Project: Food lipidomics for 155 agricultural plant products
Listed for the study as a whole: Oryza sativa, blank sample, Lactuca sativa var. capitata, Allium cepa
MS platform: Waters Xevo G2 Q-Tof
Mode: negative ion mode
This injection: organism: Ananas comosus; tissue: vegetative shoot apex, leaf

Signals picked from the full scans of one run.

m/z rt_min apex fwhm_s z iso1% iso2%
913.540 4.38 1.6e3 6 - - -
813.575 4.38 1.1e3 6 1 66 -
795.568 4.38 1.1e3 10 - - -
838.574 4.38 9.9e2 8 - - -
695.472 4.41 1.8e3 26 - - -
943.631 4.41 1.6e3 8 1 93 -
989.641 4.43 2.2e4 8 1 68 21
411.387 4.43 1.4e4 7 1 29 -
979.622 4.43 2.9e3 8 - - -
1006.637 4.43 1.5e3 10 - - -
951.514 4.46 7.0e4 8 1 77 47
825.574 4.46 2.8e4 6 1 50 -
716.525 4.46 1.3e4 9 1 52 -
842.565 4.46 3.6e3 9 1 76 -
814.605 4.53 4.3e4 6 1 52 -
804.578 4.53 2.6e4 12 1 48 21
768.598 4.53 1.7e4 6 1 57 -
928.583 4.53 6.9e3 6 - - -
977.645 4.53 9.2e2 8 - - -
831.596 4.56 1.6e4 8 1 43 17
515.433 4.56 1.4e3 6 - - -
744.559 4.56 9.6e2 14 1 43 -
830.594 4.61 1.3e4 12 - - -
742.541 4.61 3.8e3 8 1 55 -
671.467 4.61 2.7e3 18 - - -
813.572 4.61 2.0e3 4 - - -
775.564 4.61 1.7e3 6 - - -
965.643 4.62 9.0e3 5 1 52 -
509.462 4.62 2.2e3 6 - - -
982.632 4.62 1.5e3 4 - - -
955.619 4.62 1.3e3 5 1 52 80
133.014 4.64 1.2e3 37 - - -
840.583 4.66 1.4e3 6 - - -
425.400 4.66 1.3e3 6 - - -
801.575 4.68 3.7e4 5 1 55 18
791.543 4.68 6.0e3 5 1 50 45
818.577 4.68 5.3e3 12 - - -
916.564 4.68 1.3e3 5 - - -
815.591 4.68 1.3e3 4 - - -
794.543 4.68 1.0e3 8 - - -
581.528 4.69 5.2e3 5 - - -
915.549 4.69 1.6e3 5 - - -
755.575 4.69 1.4e3 5 - - -
816.616 4.70 3.4e3 4 1 53 -
589.463 4.70 2.6e3 6 1 51 -
770.615 4.70 1.5e3 5 - - -
820.574 4.70 1.3e3 7 - - -
991.660 4.71 5.3e3 5 1 68 22
833.612 4.71 1.6e3 3 - - -
983.638 4.71 1.1e3 3 - - -
945.656 4.71 9.1e2 5 - - -
981.625 4.72 1.4e3 3 - - -
951.515 4.73 1.2e3 8 - - -
847.606 4.74 8.9e2 5 - - -
820.582 4.75 1.9e3 2 - - -
827.590 4.76 1.4e4 7 1 74 29
844.576 4.76 3.1e3 5 - - -
942.583 4.76 1.3e3 5 - - -
845.595 4.77 3.3e3 7 - - -
806.629 4.77 2.2e3 2 - - -
846.611 4.77 1.2e3 5 - - -
817.563 4.78 3.7e3 7 - - -
501.397 4.79 5.1e3 4 1 28 -
819.569 4.79 2.0e3 6 - - -
663.920 4.79 1.8e3 3 2 79 -
495.476 4.79 1.5e3 5 1 25 -
672.469 4.79 1.3e3 16 - - -
1328.829 4.80 6.1e3 5 1 82 45
1374.844 4.80 1.9e3 6 1 66 39
941.563 4.80 1.0e3 5 - - -
814.644 4.82 1.6e3 4 1 42 -
1365.813 4.82 1.2e3 5 1 116 46
850.622 4.83 2.0e3 5 1 33 58
877.637 4.83 1.4e3 4 1 49 -
180.842 4.83 1.3e3 18 - - -
697.480 4.84 2.1e3 29 - - -
860.649 4.84 1.9e3 5 1 55 -
814.636 4.84 1.2e3 4 - - -
1017.673 4.86 1.4e3 3 1 54 -
471.384 4.87 6.6e3 4 1 27 7
514.427 4.89 3.9e3 4 - - -
744.557 4.89 1.5e3 5 - - -
815.596 4.89 1.3e3 5 1 60 -
696.471 4.89 1.1e3 10 - - -
776.617 4.90 1.6e4 5 1 41 14
805.580 4.90 1.1e3 6 - - -
699.488 4.90 9.1e2 8 - - -
1166.778 4.91 3.0e3 4 1 74 27
111.007 4.92 9.2e2 3 - - -
685.524 4.93 4.9e3 10 1 52 15
381.376 4.93 1.2e3 4 1 37 -
832.607 4.97 5.4e3 6 1 62 49
859.625 4.97 4.2e3 5 1 42 18
796.634 4.97 3.2e3 5 1 54 16
545.423 4.97 2.9e3 4 1 34 -
956.615 4.97 2.0e3 4 1 57 -
860.626 4.97 1.6e3 4 - - -
842.633 4.98 9.5e3 5 - - -
493.463 4.98 2.7e3 5 1 38 -
894.607 4.98 9.6e2 5 1 54 -
820.645 5.00 1.3e3 5 - - -
699.497 5.01 1.3e3 18 - - -
1342.840 5.02 2.0e3 5 1 81 -
695.466 5.02 2.5e3 28 - - -
696.459 5.02 9.0e2 3 - - -
671.464 5.03 3.1e3 17 - - -
874.662 5.04 2.0e3 4 1 74 21
803.583 5.04 1.0e3 5 - - -
864.633 5.04 1.5e3 5 1 63 47
180.840 5.05 1.2e3 17 - - -
543.464 5.05 5.7e3 4 1 51 12
891.656 5.05 1.1e3 5 1 55 -
1067.717 5.05 1.1e3 6 - - -
533.435 5.06 1.5e3 4 1 41 41
804.583 5.06 1.2e3 5 - - -
1004.723 5.07 1.9e3 4 1 49 36
1040.704 5.07 1.8e3 4 1 46 43
686.523 5.07 1.3e3 2 - - -
760.626 5.07 1.0e3 3 - - -
1050.734 5.07 3.0e3 4 1 67 -
178.842 5.07 2.5e3 47 - - -
100.933 5.07 2.1e3 15 - - -
109.041 5.07 1.2e3 5 - - -
770.569 5.07 3.1e3 5 1 46 -
1051.727 5.07 2.1e3 4 1 34 -
673.478 5.07 1.8e3 10 - - -
537.490 5.08 2.1e3 4 - - -
180.838 5.09 1.3e3 7 - - -
829.601 5.11 2.6e3 5 1 70 -
696.472 5.11 1.1e3 5 - - -
790.632 5.13 1.1e4 6 1 50 -
671.462 5.13 2.2e3 13 - - -
609.557 5.17 4.1e3 5 1 38 -
672.464 5.17 1.1e3 5 - - -
697.474 5.17 1.1e3 3 - - -
883.534 5.18 7.4e3 5 1 69 21
395.389 5.20 4.7e3 3 1 27 -
695.460 5.22 1.8e3 5 - - -
927.499 5.22 1.1e3 4 - - -
1392.848 5.22 9.1e2 6 - - -
954.520 5.23 3.1e3 6 1 60 -
1051.508 5.23 2.9e3 6 1 76 48
937.532 5.25 4.3e4 5 1 80 45
1356.857 5.25 2.5e3 6 1 63 34
976.548 5.25 2.4e3 6 - - -
1025.547 5.25 1.8e3 7 - - -
988.549 5.25 1.4e3 5 - - -
109.040 5.25 1.3e3 11 - - -
975.557 5.25 1.0e3 5 - - -
1003.559 5.25 9.5e2 2 - - -
888.675 5.27 1.8e4 7 1 56 16
842.672 5.27 8.4e3 7 1 47 17
1002.656 5.27 4.5e3 7 1 71 -
905.667 5.30 7.8e3 7 1 59 16
878.648 5.30 7.2e3 7 1 57 53
529.423 5.30 2.6e3 5 - - -
976.699 5.30 1.2e3 8 - - -
940.638 5.33 1.3e3 7 - - -
697.483 5.34 1.5e3 13 - - -
804.648 5.35 1.1e4 7 1 58 15
1194.807 5.36 1.1e3 6 1 60 -
499.415 5.38 1.4e4 6 1 39 4
713.557 5.38 8.6e3 13 1 46 18
730.550 5.38 1.6e3 6 - - -
542.461 5.38 1.3e3 7 1 42 -
703.525 5.38 1.3e3 7 - - -
860.637 5.43 4.0e3 6 1 45 50
871.649 5.45 6.6e3 5 - - -
698.630 5.45 3.4e3 5 1 45 -
887.656 5.45 2.8e3 5 1 52 -
765.620 5.45 2.7e3 6 1 61 -
734.607 5.45 2.7e3 5 - - -
744.637 5.45 1.9e3 5 1 58 -
907.685 5.45 1.6e3 6 1 87 48
736.605 5.45 1.2e3 5 1 47 -
890.692 5.46 5.1e3 6 1 68 -
880.660 5.46 2.9e3 5 1 65 55
761.626 5.46 2.5e3 5 1 51 -
858.615 5.46 1.5e3 8 1 65 -
984.646 5.46 1.0e3 7 - - -
762.624 5.46 9.1e2 5 - - -
844.689 5.47 2.3e3 7 1 56 -
811.626 5.47 2.2e3 5 1 78 -
824.662 5.47 2.2e3 7 - - -
521.493 5.47 2.1e3 4 1 34 -
574.463 5.47 1.0e3 4 - - -
573.451 5.48 2.8e3 7 - - -
1000.737 5.48 1.6e3 5 1 76 -
527.412 5.48 1.0e3 5 - - -
902.693 5.52 1.0e4 5 1 53 24
856.689 5.52 5.5e3 5 1 63 17
919.686 5.52 4.6e3 5 1 53 -
892.667 5.53 5.8e3 5 1 52 43
1016.673 5.53 2.8e3 3 1 59 26
893.666 5.54 3.0e3 4 1 84 -
920.686 5.54 2.5e3 5 - - -
954.659 5.54 1.1e3 6 - - -
798.604 5.56 2.2e3 5 1 57 13
571.495 5.57 1.5e4 4 1 37 8
697.479 5.57 1.3e3 11 - - -
669.443 5.57 1.0e3 7 - - -
870.621 5.58 3.9e3 9 - - -
561.466 5.58 2.7e3 5 1 49 59
818.666 5.58 1.8e3 6 1 56 -
158.975 5.62 1.6e3 36 - - -
673.486 5.63 1.5e3 3 1 31 -
637.590 5.63 1.9e3 3 - - -
714.622 5.64 1.1e3 1 1 71 -
513.432 5.65 5.6e3 4 1 38 -
704.596 5.65 9.8e2 6 - - -
176.842 5.65 1.9e3 19 - - -
881.651 5.67 3.2e3 4 1 67 16
695.466 5.67 1.4e3 27 - - -
874.651 5.67 1.9e3 5 1 51 53
874.664 5.68 1.5e3 3 - - -
884.672 5.68 3.9e3 1 1 59 -
894.684 5.68 2.1e3 4 1 49 -
748.621 5.68 1.5e3 3 1 57 50
901.676 5.69 1.4e3 4 - - -
977.744 5.69 9.1e2 3 - - -
712.639 5.69 1.3e3 5 - - -
884.653 5.70 4.8e3 3 - - -
904.710 5.70 3.1e3 3 - - -
921.696 5.70 1.4e3 3 - - -
976.742 5.71 1.3e3 4 - - -
885.662 5.71 3.1e3 2 - - -
905.708 5.71 1.2e3 4 - - -
858.704 5.71 8.9e2 5 1 50 -
872.637 5.71 2.3e3 16 - - -
798.594 5.72 1.3e3 6 1 23 -
977.736 5.73 8.9e2 2 - - -
870.704 5.74 5.6e3 6 1 69 19
797.609 5.74 1.2e3 9 - - -
1004.733 5.74 9.4e2 6 - - -
916.708 5.75 1.3e4 5 1 63 21
423.421 5.75 8.3e3 5 1 28 -
906.679 5.75 7.3e3 5 1 66 49
933.697 5.75 5.8e3 5 1 63 22
1030.688 5.75 3.1e3 5 1 57 34
968.672 5.75 1.2e3 7 1 83 -
909.675 5.78 1.5e3 6 1 38 -
1073.735 5.80 6.3e3 5 1 51 -
1063.710 5.80 1.4e3 4 - - -
1002.757 5.80 1.2e3 6 - - -
1090.730 5.80 1.1e3 8 1 71 -
812.616 5.81 2.0e3 8 1 55 17
673.485 5.81 1.2e3 4 - - -
869.652 5.82 2.1e3 4 - - -
557.459 5.82 2.0e3 3 1 39 11
825.639 5.82 1.3e3 3 - - -
1075.744 5.82 1.3e3 2 1 30 -
1064.709 5.82 9.7e2 3 1 82 34
884.631 5.82 1.3e3 4 - - -
556.510 5.83 1.4e3 4 - - -
695.466 5.83 1.2e3 17 - - -
731.562 5.83 9.5e2 2 - - -
707.535 5.84 1.6e3 4 - - -
1069.716 5.84 1.1e3 4 1 70 -
495.477 5.84 9.7e2 4 - - -
133.013 5.84 9.3e2 12 - - -
707.542 5.84 1.8e3 3 1 51 -
741.589 5.84 6.0e3 8 1 65 -
1079.740 5.84 4.9e3 4 1 70 22
673.478 5.84 9.7e2 13 1 27 -
758.585 5.85 1.3e3 6 - - -
767.656 5.87 9.9e2 5 1 51 -
728.640 5.88 1.2e4 5 1 39 11
682.635 5.88 7.0e3 5 1 45 9
718.611 5.88 6.9e3 6 1 39 35
745.628 5.88 6.4e3 5 1 42 20
842.617 5.88 3.9e3 6 1 60 26
870.627 5.88 1.1e3 5 - - -
527.447 5.92 6.2e4 5 1 43 8
1055.740 5.92 1.2e3 5 1 96 37
918.723 5.93 2.4e3 4 1 57 -
780.604 5.93 1.4e3 9 - - -
935.720 5.93 1.1e3 5 1 51 -
898.689 5.94 2.7e3 5 1 71 -
762.635 5.94 2.2e3 5 1 51 -
915.691 5.94 1.4e3 5 - - -
1027.741 5.94 1.0e3 5 - - -
852.692 5.94 1.0e3 6 - - -
898.698 5.95 3.1e3 8 - - -
726.661 5.95 2.7e3 5 - - -
772.668 5.95 1.6e3 5 - - -
886.658 5.95 1.5e3 4 - - -
789.652 5.95 1.2e3 8 1 60 -
889.669 5.95 1.2e3 5 1 61 23
872.713 5.95 1.2e3 5 1 56 -
883.665 5.96 6.7e3 5 1 73 31
873.637 5.96 2.0e3 8 - - -
158.976 5.96 1.2e3 11 - - -
601.486 5.97 1.4e3 5 - - -
930.717 6.00 1.6e3 4 1 43 11
845.649 6.02 3.4e3 4 1 54 13
555.443 6.02 1.4e3 5 1 17 -
1077.732 6.02 1.0e3 6 - - -
176.840 6.02 9.5e2 5 - - -
838.632 6.02 9.0e2 3 - - -
1087.746 6.03 2.5e3 5 1 83 24
826.630 6.04 1.3e4 6 1 61 19
764.605 6.05 3.1e3 4 1 46 17
1004.761 6.05 9.2e2 4 1 54 -
1075.746 6.08 1.7e3 5 1 52 -
869.556 6.10 2.4e4 6 1 67 23
1081.755 6.11 2.3e3 4 1 53 36
702.617 6.11 2.2e3 7 1 46 -
759.651 6.11 1.7e3 8 - - -
599.524 6.11 1.3e3 9 1 38 -
666.636 6.11 1.2e3 7 - - -
938.540 6.11 1.0e3 3 - - -
712.643 6.13 7.9e3 6 1 53 13
742.654 6.13 5.1e3 5 1 43 16
759.639 6.13 2.6e3 8 - - -
696.647 6.13 2.6e3 6 1 50 -
729.639 6.13 1.6e3 5 - - -
732.626 6.14 2.5e3 6 1 46 -
1003.741 6.14 1.7e3 8 1 88 -
730.628 6.15 9.0e2 4 - - -
541.462 6.17 9.3e3 6 1 42 14
859.663 6.18 9.4e3 6 1 53 29
1029.759 6.20 6.0e3 6 1 77 28
577.557 6.20 2.4e3 5 1 32 28
849.633 6.20 2.0e3 4 1 53 43
1057.761 6.20 1.5e3 4 - - -
1005.760 6.20 1.3e3 7 - - -
695.465 6.20 1.0e3 38 - - -
911.673 6.24 9.0e2 3 1 65 -
671.457 6.24 1.2e3 4 - - -
178.841 6.25 1.5e3 10 - - -
109.043 6.25 1.2e3 2 - - -
1102.765 6.25 3.3e3 2 - - -
158.975 6.25 1.1e3 15 - - -
1093.733 6.25 1.0e3 4 1 59 -
1118.760 6.26 9.2e2 5 1 83 -
1091.735 6.26 1.5e3 4 1 87 -
1101.763 6.27 4.0e3 4 1 67 30
840.646 6.28 6.8e3 7 1 60 25
885.679 6.28 4.7e3 5 1 83 25
875.649 6.29 8.9e2 6 1 88 69
176.842 6.31 1.4e3 2 - - -
451.452 6.32 1.1e4 4 1 27 -
1089.765 6.32 1.4e3 3 1 63 -
1057.756 6.33 3.0e3 5 1 58 -
452.453 6.34 3.5e3 4 - - -
180.840 6.36 1.1e3 32 - - -
828.648 6.36 5.9e3 6 1 53 17
726.661 6.36 5.8e3 5 1 57 9
870.646 6.36 2.9e3 5 1 63 -
756.671 6.37 9.1e3 5 1 58 8
746.644 6.37 6.2e3 5 1 45 45
773.662 6.37 4.3e3 5 1 57 17
710.670 6.37 3.1e3 7 1 63 -
870.655 6.37 2.7e3 7 - - -
716.634 6.37 2.1e3 4 - - -
743.653 6.37 2.0e3 4 1 53 -
710.664 6.38 4.4e3 5 1 45 -
1073.748 6.40 1.0e3 7 1 94 -
1005.760 6.41 1.8e4 6 1 64 25
1083.772 6.41 2.4e3 3 1 70 26
178.842 6.41 2.2e3 12 - - -
1068.756 6.41 8.9e2 7 1 59 42
555.478 6.43 6.5e4 7 1 41 10
1031.775 6.49 9.9e3 5 1 63 27
158.977 6.49 9.7e2 10 - - -
854.663 6.54 6.4e3 8 1 60 -
697.474 6.54 9.0e2 16 - - -
1103.779 6.57 1.9e3 5 1 68 29
176.845 6.57 1.7e3 15 - - -
673.480 6.59 9.5e2 9 - - -
697.484 6.59 1.4e3 7 - - -
740.676 6.60 8.6e3 4 1 47 12
842.663 6.60 3.9e3 6 1 62 23
1060.767 6.60 1.9e3 5 1 43 -
1019.771 6.60 1.2e3 6 1 101 -
299.201 6.60 1.1e3 2 - - -
757.665 6.61 2.8e3 5 - - -
1059.769 6.61 2.2e3 5 1 80 37
730.646 6.61 2.1e3 5 1 56 41
981.759 6.61 1.4e3 5 - - -
760.661 6.61 1.0e3 4 - - -
770.686 6.63 1.6e3 4 - - -
982.764 6.64 1.3e3 3 1 39 -
887.692 6.65 2.2e3 5 1 76 -
884.653 6.65 9.1e2 2 - - -
570.498 6.67 2.3e3 5 - - -
605.585 6.67 2.0e3 5 - - -
1085.788 6.67 2.1e3 5 1 69 33
1075.768 6.68 1.2e3 4 - - -
673.478 6.68 1.2e3 3 - - -
1007.775 6.70 9.3e3 5 1 63 27
569.492 6.70 5.5e3 5 - - -
1446.920 6.74 9.8e2 4 - - -
109.039 6.75 1.0e3 4 - - -
849.602 6.75 1.8e3 3 1 26 -
621.582 6.75 9.8e2 6 - - -
848.598 6.75 2.0e3 5 - - -
569.496 6.76 1.4e3 2 - - -
868.678 6.77 1.7e3 5 - - -
1033.793 6.79 7.3e3 7 1 72 -
